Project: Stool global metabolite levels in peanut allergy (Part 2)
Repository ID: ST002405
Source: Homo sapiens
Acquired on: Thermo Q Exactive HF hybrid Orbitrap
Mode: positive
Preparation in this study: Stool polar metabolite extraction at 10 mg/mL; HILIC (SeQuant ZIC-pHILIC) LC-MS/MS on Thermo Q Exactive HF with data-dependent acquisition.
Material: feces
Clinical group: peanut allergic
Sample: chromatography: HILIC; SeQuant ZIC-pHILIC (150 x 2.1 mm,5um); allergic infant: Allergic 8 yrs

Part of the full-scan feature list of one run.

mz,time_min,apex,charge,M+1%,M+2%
359.1825,12.55,1.8e5,1,22,-
280.1012,12.55,1.7e5,-,-,-
280.1039,12.55,1.7e5,-,-,-
291.1197,12.55,1.4e5,-,-,-
97.9920,12.57,2.2e5,-,-,-
241.0829,12.57,1.8e5,-,-,-
112.0398,12.57,1.4e5,-,-,-
345.1655,12.57,1.4e5,-,-,-
168.0690,12.60,4.7e5,1,9,-
167.9911,12.60,3.4e5,-,-,-
97.9921,12.60,2.0e5,-,-,-
195.1239,12.60,1.3e5,-,-,-
169.0270,12.62,1.6e5,-,-,-
163.0793,12.64,5.5e5,2,15,-
231.0978,12.64,5.3e5,1,8,-
236.1844,12.64,4.5e5,-,-,-
288.0276,12.64,2.2e5,1,19,-
288.0301,12.64,2.2e5,1,19,-
244.1644,12.64,2.1e5,1,13,-
162.0766,12.64,1.4e5,-,-,-
218.1502,12.66,5.7e5,-,-,-
94.0294,12.66,5.1e5,-,-,-
167.9901,12.66,4.3e5,1,8,-
140.0346,12.66,2.9e5,-,-,-
352.6736,12.66,2.5e5,2,23,-
180.0447,12.66,2.0e5,-,-,-
244.1667,12.66,2.0e5,1,13,-
164.0671,12.66,1.7e5,-,-,-
266.1068,12.66,1.2e5,-,-,-
127.0687,12.68,4.8e5,-,-,-
168.0679,12.68,3.6e5,-,-,-
315.1533,12.68,1.3e5,-,-,-
166.1082,12.68,1.2e5,-,-,-
98.0608,12.68,1.2e5,-,-,-
205.0826,12.70,1.8e5,-,-,-
174.1128,12.70,1.5e5,-,-,-
168.0690,12.73,3.4e5,-,-,-
192.0328,12.75,5.1e5,-,-,-
182.0665,12.75,2.1e5,-,-,-
204.0987,12.75,1.4e5,-,-,-
266.1609,12.78,1.7e5,-,-,-
167.9897,12.82,2.6e5,-,-,-
266.1586,12.82,1.6e5,1,17,-
787.2548,12.84,2.3e5,1,29,13
180.0870,12.86,3.0e5,-,-,-
173.1652,12.86,2.3e5,1,8,-
197.0980,12.88,1.9e5,-,-,-
128.9538,12.93,1.4e5,-,-,-
249.0443,12.93,1.3e5,-,-,-
249.0464,12.95,1.3e5,-,-,-
170.1653,12.97,3.8e5,1,7,-
243.6344,12.97,2.2e5,2,18,-
205.1187,12.97,1.2e5,-,-,-
194.0486,13.01,1.8e5,-,-,-
146.1543,13.10,3.9e5,-,-,-
120.0660,13.12,3.8e5,-,-,-
389.1935,13.12,2.4e5,1,14,-
204.1349,13.12,2.1e5,-,-,-
235.6421,13.14,3.2e5,2,25,-
309.1663,13.14,3.0e5,1,8,-
152.0746,13.14,1.3e5,-,-,-
148.0971,13.17,5.9e5,-,-,-
278.1247,13.17,2.7e5,1,11,-
243.6330,13.17,1.9e5,-,-,-
389.1902,13.17,1.8e5,-,-,-
218.1506,13.19,1.5e5,-,-,-
278.1257,13.23,2.4e5,1,10,-
145.1340,13.23,1.4e5,-,-,-
214.0910,13.27,1.4e5,-,-,-
243.6345,13.27,1.3e5,-,-,-
232.1411,13.31,2.3e5,-,-,-
219.1336,13.41,1.5e5,-,-,-
146.9807,13.43,2.4e5,-,-,-
205.0823,13.45,1.6e5,-,-,-
90.0920,13.45,1.3e5,-,-,-
219.1341,13.49,1.9e5,1,11,-
183.1110,13.49,1.7e5,-,-,-
162.1323,13.49,1.2e5,-,-,-
247.1404,13.54,2.4e5,1,6,-
203.0530,13.56,7.3e5,-,-,-
89.1080,13.56,6.5e5,-,-,-
166.1079,13.56,2.8e5,-,-,-
276.1564,13.56,2.2e5,1,9,-
203.1759,13.56,2.2e5,-,-,-
86.0971,13.56,2.0e5,-,-,-
219.1347,13.56,1.4e5,1,16,-
276.1544,13.58,1.9e5,1,10,-
130.1232,13.58,1.8e5,-,-,-
147.1131,13.64,7.1e5,-,-,-
104.1076,13.64,1.6e5,-,-,-
86.0971,13.66,2.2e5,-,-,-
194.1656,13.66,1.4e5,1,10,-
309.1643,13.75,1.2e5,1,15,-
309.1666,13.77,2.2e5,1,8,-
247.1852,13.77,1.6e5,-,-,-
97.9920,13.79,1.3e5,-,-,-
214.0915,13.81,1.3e5,-,-,-
177.1237,13.83,3.8e5,-,-,-
159.0406,13.88,1.3e5,-,-,-
97.9919,13.90,1.4e5,-,-,-
286.6503,13.90,1.2e5,2,32,-
202.1554,13.94,1.9e5,-,-,-
180.0448,13.99,1.2e5,-,-,-
146.9807,14.07,2.8e5,-,-,-
132.1387,14.07,2.6e5,1,5,-
142.9485,14.07,2.0e5,-,-,-
337.1702,14.07,1.6e5,1,10,-
337.1730,14.16,1.7e5,1,12,-
164.9305,14.23,1.3e5,-,-,-
128.9539,14.29,5.8e5,-,-,-
86.0971,14.29,2.0e5,-,-,-
205.1187,14.29,1.2e5,-,-,-
365.1045,14.32,3.0e5,1,9,-
365.1061,14.34,3.1e5,1,9,-
209.1395,14.34,2.5e5,-,-,-
146.9807,14.36,2.4e5,-,-,-
131.1183,14.36,2.3e5,-,-,-
136.0972,14.36,1.6e5,-,-,-
157.1339,14.47,4.9e5,1,4,-
226.1554,14.56,1.5e5,1,10,-
191.1030,14.62,2.1e5,1,7,-
159.1495,14.67,2.6e5,-,-,-
156.9489,14.67,1.3e5,-,-,-
227.0169,14.69,1.3e5,-,-,-
277.1036,14.71,4.3e5,1,6,-
279.1556,14.71,3.7e5,1,6,-
222.0609,14.71,2.8e5,1,6,-
222.0613,14.73,3.4e5,1,5,-
248.0758,14.73,1.5e5,1,8,-
134.9668,14.75,3.5e5,-,-,-
248.0772,14.75,1.5e5,1,8,-
227.0157,14.77,1.2e5,-,-,-
205.1550,14.81,5.5e5,1,5,9
86.0971,14.83,2.3e5,-,-,-
213.0987,14.90,5.6e5,1,5,-
148.0607,14.90,4.9e5,1,3,10
214.0910,14.90,2.5e5,-,-,-
137.1077,14.92,1.9e5,1,5,-
166.1078,14.92,1.6e5,-,-,-
125.1077,14.96,2.9e5,-,-,-
254.0659,14.96,2.7e5,1,8,-
137.9836,14.96,1.2e5,-,-,-
86.0971,14.98,2.2e5,-,-,-
149.1077,15.02,2.6e5,1,14,-
254.0667,15.02,1.6e5,-,-,-
142.9388,15.04,5.9e5,-,-,-
146.9806,15.04,2.8e5,-,-,-
152.1285,15.04,2.4e5,-,-,-
171.1130,15.11,6.4e5,-,-,-
164.9210,15.13,1.5e5,-,-,-
315.1537,15.13,1.3e5,2,26,-
181.1133,15.17,2.0e5,3,26,-
213.0374,15.17,1.2e5,-,-,-
90.0556,15.19,5.8e5,-,-,-
180.0448,15.19,1.3e5,-,-,-
174.1241,15.19,1.3e5,-,-,-
162.0896,15.30,2.1e5,2,14,-
221.0036,15.32,2.2e5,1,6,-
188.1158,15.40,4.2e5,-,-,-
227.1393,15.40,2.0e5,1,9,-
86.0971,15.47,2.0e5,-,-,-
97.9919,15.47,1.6e5,-,-,-
74.0608,15.49,1.7e5,-,-,-
255.1460,15.49,1.2e5,-,-,-
143.1182,15.51,1.2e5,-,-,-
88.0763,15.60,2.8e5,-,-,-
105.0428,15.60,1.4e5,-,-,-
97.9919,15.62,2.1e5,-,-,-
136.0795,15.62,1.4e5,-,-,-
227.1396,15.64,1.2e5,-,-,-
86.0970,15.66,1.9e5,-,-,-
123.0919,15.68,1.6e5,-,-,-
197.1288,15.68,1.5e5,-,-,-
191.1391,15.81,1.6e5,1,10,-
197.1288,15.81,1.4e5,1,13,-
223.1447,15.83,1.4e5,-,-,-
75.1005,15.85,2.5e5,-,-,-
191.1394,15.85,2.3e5,1,7,-
249.1434,15.85,1.5e5,-,-,-
122.0719,15.85,1.4e5,-,-,-
90.0556,15.87,4.6e5,-,-,-
86.0971,15.87,2.3e5,-,-,-
153.1026,15.90,2.2e5,1,12,-
249.1451,15.90,1.6e5,-,-,-
168.9464,15.90,1.4e5,-,-,-
266.1139,15.96,2.1e5,-,-,-
89.1079,15.98,6.0e5,1,3,-
107.0497,16.02,1.2e5,-,-,-
214.0913,16.08,1.4e5,-,-,-
102.0918,16.11,5.0e5,1,3,-
161.1287,16.11,4.9e5,-,-,-
169.0974,16.11,2.8e5,-,-,-
89.1079,16.15,5.9e5,-,-,-
166.1077,16.28,2.7e5,1,7,8
152.1284,16.28,2.6e5,-,-,-
140.0822,16.30,1.3e5,-,-,-
227.1392,16.34,1.8e5,1,9,-
151.6260,16.36,1.3e5,-,-,-
135.0921,16.39,2.1e5,-,-,-
144.0481,16.41,4.4e5,-,-,-
120.1023,16.41,2.9e5,-,-,-
148.0971,16.41,2.2e5,-,-,-
213.0988,16.41,1.8e5,1,13,-
183.1131,16.43,2.9e5,1,7,-
144.0634,16.45,1.6e5,-,-,-
122.0569,16.51,1.5e5,-,-,-
148.0971,16.55,2.6e5,-,-,-
162.1129,16.55,1.8e5,-,-,-
163.1332,16.57,2.3e5,-,-,-
122.0575,16.57,1.4e5,-,-,-
123.0920,16.60,4.1e5,1,5,-
86.0971,16.60,2.2e5,-,-,-
180.0447,16.62,1.5e5,-,-,-
168.9463,16.64,2.1e5,-,-,-
130.0867,16.66,1.5e5,-,-,-
122.1058,16.66,1.4e5,-,-,-
97.9919,16.68,2.3e5,-,-,-
239.1391,16.70,3.4e5,-,-,-
205.1549,16.70,2.3e5,-,-,-
135.0921,16.70,1.7e5,-,-,-
122.0724,16.73,6.8e5,-,-,-
146.1180,16.73,1.5e5,-,-,-
129.1026,16.79,1.6e5,-,-,-
130.0866,16.82,4.5e5,1,4,-
142.9484,16.82,2.6e5,-,-,-
266.1159,16.86,2.2e5,-,-,-
118.1095,16.86,1.5e5,-,-,-
154.0866,16.88,2.5e5,-,-,-
239.1395,16.88,1.7e5,-,-,-
153.1026,16.88,1.2e5,-,-,-
166.1078,16.88,1.2e5,-,-,-
88.0763,16.90,3.3e5,-,-,-
118.1098,16.95,1.9e5,-,-,-
118.0634,16.99,2.2e5,-,-,-
97.9919,17.01,2.3e5,-,-,-
215.6546,17.03,3.5e5,2,15,-
123.0407,17.05,3.1e5,-,-,-
159.1131,17.05,2.5e5,1,9,-
118.0640,17.08,2.4e5,-,-,-
118.1088,17.10,1.7e5,-,-,-
151.6259,17.12,1.6e5,-,-,-
118.0623,17.12,1.4e5,-,-,-
118.0632,17.16,5.1e5,-,-,-
164.9303,17.16,2.3e5,-,-,-
168.0295,17.16,1.6e5,-,-,-
194.1388,17.18,1.2e5,-,-,-
118.0635,17.20,4.5e5,-,-,-
97.9919,17.22,2.1e5,-,-,-
137.9840,17.22,1.7e5,-,-,-
86.0971,17.24,6.2e5,-,-,-
118.1097,17.24,5.2e5,1,6,-
82.0658,17.24,2.3e5,-,-,-
104.1075,17.26,4.6e5,-,-,-
168.9465,17.31,1.3e5,-,-,-
119.0838,17.33,1.8e5,1,5,13
118.1097,17.37,4.9e5,-,-,-
265.9816,17.39,6.0e5,-,-,-
243.1338,17.39,4.0e5,1,9,-
70.0659,17.39,1.5e5,-,-,-
270.9389,17.39,1.4e5,-,-,-
265.9828,17.41,6.4e5,-,-,-
76.0764,17.41,3.2e5,-,-,-
270.9363,17.41,1.4e5,-,-,-
118.0635,17.43,4.3e5,-,-,-
289.1517,17.43,1.3e5,-,-,-
205.1546,17.43,1.2e5,1,24,-
243.1345,17.45,4.3e5,1,8,-
183.1130,17.45,1.6e5,1,8,-
205.1553,17.45,1.6e5,1,18,-
265.1124,17.48,3.6e5,-,-,-
289.1490,17.50,1.3e5,-,-,-
70.0659,17.52,2.6e5,-,-,-
177.0614,17.52,1.9e5,-,-,-
70.0659,17.60,3.0e5,-,-,-
177.0873,17.62,2.7e5,-,-,-
118.0639,17.62,2.1e5,-,-,-
134.0947,17.62,1.2e5,-,-,-
177.0615,17.68,1.9e5,-,-,-
168.0297,17.68,1.4e5,-,-,-
169.0976,17.70,1.9e5,-,-,-
213.0989,17.70,1.5e5,-,-,-
168.0294,17.70,1.4e5,-,-,-
188.1761,17.70,1.2e5,-,-,-
234.0776,17.72,2.3e5,-,-,-
133.1248,17.72,1.3e5,-,-,-
163.1332,17.74,1.9e5,-,-,-
146.9807,17.79,2.2e5,-,-,-
180.0448,17.83,1.3e5,-,-,-
152.1285,17.85,2.1e5,-,-,-
164.9304,17.85,1.8e5,-,-,-
87.0923,17.87,2.6e5,-,-,-
116.1074,17.92,2.1e5,-,-,-
137.9842,17.94,1.6e5,-,-,-
142.9484,17.98,2.3e5,-,-,-
173.1401,17.98,1.7e5,-,-,-
213.0987,17.98,1.4e5,-,-,-
219.1341,18.00,2.7e5,1,7,-
234.0772,18.03,2.8e5,-,-,-
102.1104,18.05,1.8e5,-,-,-
273.1435,18.09,3.4e5,1,9,-
102.0729,18.09,2.0e5,-,-,-
163.1333,18.09,1.8e5,-,-,-
188.1761,18.09,1.4e5,-,-,-
273.1451,18.11,2.9e5,1,10,-
102.0729,18.14,2.5e5,-,-,-
102.1104,18.20,2.9e5,-,-,-
219.1345,18.22,2.1e5,-,-,-
137.9843,18.22,1.7e5,-,-,-
161.1288,18.24,6.7e5,-,-,-
234.0777,18.24,2.6e5,1,8,-
319.1618,18.26,3.3e5,1,10,-
169.0976,18.26,1.4e5,-,-,-
102.1105,18.28,3.1e5,1,6,-
144.1023,18.28,2.1e5,-,-,-
319.1601,18.31,3.7e5,1,9,-
97.9919,18.35,3.1e5,-,-,-
102.0734,18.35,3.1e5,-,-,-
146.9807,18.35,1.7e5,-,-,-
102.1107,18.37,2.7e5,-,-,-
144.1023,18.37,2.3e5,1,7,-
189.1349,18.41,2.5e5,-,-,-
102.0735,18.41,2.4e5,1,8,-
102.1099,18.43,1.8e5,-,-,-
102.0730,18.45,2.2e5,1,8,-
105.0429,18.47,1.2e5,-,-,-
169.0976,18.49,1.4e5,-,-,-
102.0735,18.56,1.3e5,-,-,-
304.1568,18.58,1.2e5,1,21,-
234.0773,18.60,2.3e5,1,8,-
102.1107,18.60,1.2e5,-,-,-
128.1073,18.65,5.4e5,-,-,-
168.9464,18.65,2.5e5,-,-,-
164.9304,18.65,1.6e5,-,-,-
200.0896,18.69,2.6e5,1,5,-
112.0874,18.80,6.4e5,-,-,-
137.9843,18.84,1.6e5,1,7,-
88.0763,18.88,1.4e5,-,-,-
204.1346,18.99,3.7e5,1,5,-
146.9808,19.01,1.9e5,-,-,-
255.0982,19.01,1.8e5,-,-,-
234.0772,19.05,3.6e5,-,-,-
147.0802,19.14,3.8e5,-,-,-
255.0962,19.16,1.8e5,-,-,-
147.0805,19.22,5.6e5,-,-,-
170.0983,19.22,1.3e5,-,-,-
147.1444,19.26,3.4e5,-,-,-
136.0972,19.26,1.8e5,-,-,-
315.1985,19.28,1.7e5,-,-,-
129.1026,19.31,4.8e5,-,-,-
315.2013,19.31,1.7e5,-,-,-
148.1101,19.33,5.9e5,1,8,-
293.2169,19.33,4.8e5,1,16,-
293.2188,19.33,4.5e5,1,17,-
180.0448,19.33,1.2e5,-,-,-
359.1619,19.35,1.2e5,-,-,-
115.0870,19.37,1.5e5,-,-,-
147.1438,19.39,2.3e5,1,18,-
170.0985,19.39,1.5e5,1,8,-
137.1036,19.39,1.4e5,-,-,-
358.1989,19.41,5.1e5,1,11,5
147.0805,19.41,4.8e5,1,9,-
213.0987,19.45,3.0e5,-,-,-
88.0763,19.45,1.2e5,-,-,-
147.0817,19.52,2.2e5,-,-,-
99.0922,19.60,5.9e5,-,-,-
231.0701,19.62,1.4e5,-,-,-
147.0810,19.64,1.2e5,-,-,-
128.0710,19.69,6.6e5,-,-,-
234.0775,19.69,4.4e5,-,-,-
123.0408,19.79,2.5e5,-,-,-
309.1555,19.88,2.9e5,-,-,-
103.1236,19.94,1.7e5,-,-,-
146.9808,20.01,2.6e5,-,-,-
137.9842,20.01,2.1e5,-,-,-
309.1566,20.05,3.8e5,2,25,-
101.1160,20.09,1.7e5,-,-,-
202.9219,20.15,1.3e5,-,-,-
213.0984,20.18,1.7e5,-,-,-
234.0773,20.18,1.6e5,-,-,-
128.1074,20.32,2.7e5,-,-,-
128.0711,20.32,1.8e5,-,-,-
234.0770,20.32,1.4e5,-,-,-
169.0974,20.34,1.6e5,-,-,-
202.9218,20.34,1.2e5,-,-,-
176.1164,20.37,2.7e5,1,6,-
175.0770,20.39,1.2e5,1,5,-
184.1244,20.49,4.6e5,-,-,-
74.0608,20.58,1.7e5,-,-,-
130.0979,20.63,1.2e5,-,-,-
137.9842,20.65,2.2e5,-,-,-
234.0777,20.65,1.6e5,-,-,-
234.0777,20.80,1.5e5,-,-,-
142.9484,20.91,2.2e5,-,-,-
164.0672,20.95,3.5e5,-,-,-
164.9304,20.99,1.8e5,-,-,-
180.1548,21.17,5.6e5,-,-,-
169.0976,21.43,1.2e5,-,-,-
74.0608,21.65,1.5e5,-,-,-
169.0976,21.73,1.2e5,-,-,-
132.1135,21.76,1.2e5,-,-,-
